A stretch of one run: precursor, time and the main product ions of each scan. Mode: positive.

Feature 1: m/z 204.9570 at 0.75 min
strong (>30%): 187.1220 90.9764
medium (5-30%): 193.8091 185.0437 149.1979 111.0708

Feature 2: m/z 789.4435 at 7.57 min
strong (>30%): 789.4439
weak (<5%): 206.4791

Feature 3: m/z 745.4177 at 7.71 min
strong (>30%): 745.4177
weak (<5%): 122.0698

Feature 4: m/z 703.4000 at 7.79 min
strong (>30%): 703.3972 702.3947

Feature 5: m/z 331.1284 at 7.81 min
strong (>30%): 331.1320 313.1174 285.1229
medium (5-30%): 303.1342 299.1021 295.1074 284.1176 275.1386 271.1076 267.1141 257.1289 257.0919 243.1129 229.1823 229.0974 189.0656 175.0865 162.0546
weak (<5%): 313.0819 271.1315 269.0911 259.1074 253.0963 239.1170 231.0747 229.1325 215.1180 215.0806 203.0827 201.1019 176.0696 168.0654 164.0697 161.0958 161.0706 136.0386

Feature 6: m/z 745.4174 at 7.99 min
strong (>30%): 745.4177

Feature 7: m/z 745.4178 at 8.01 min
strong (>30%): 745.4178

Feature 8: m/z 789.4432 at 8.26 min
strong (>30%): 789.4442

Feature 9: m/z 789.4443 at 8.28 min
strong (>30%): 789.4437
weak (<5%): 782.2382

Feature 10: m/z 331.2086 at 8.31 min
strong (>30%): 331.2086
weak (<5%): 288.1123

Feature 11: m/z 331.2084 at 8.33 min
strong (>30%): 331.2090
weak (<5%): 288.1129

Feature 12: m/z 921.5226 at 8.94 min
strong (>30%): 921.5219
weak (<5%): 206.4845

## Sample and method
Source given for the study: environmental samples
MS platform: Q Exactive
Study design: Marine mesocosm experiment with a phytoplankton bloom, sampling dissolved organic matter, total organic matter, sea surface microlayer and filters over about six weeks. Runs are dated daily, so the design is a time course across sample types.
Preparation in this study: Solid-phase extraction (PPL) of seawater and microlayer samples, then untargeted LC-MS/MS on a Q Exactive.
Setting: seaspray mesocosm
Extract: solid-phase extraction (PPL)
Material: dissolved organic matter
Title: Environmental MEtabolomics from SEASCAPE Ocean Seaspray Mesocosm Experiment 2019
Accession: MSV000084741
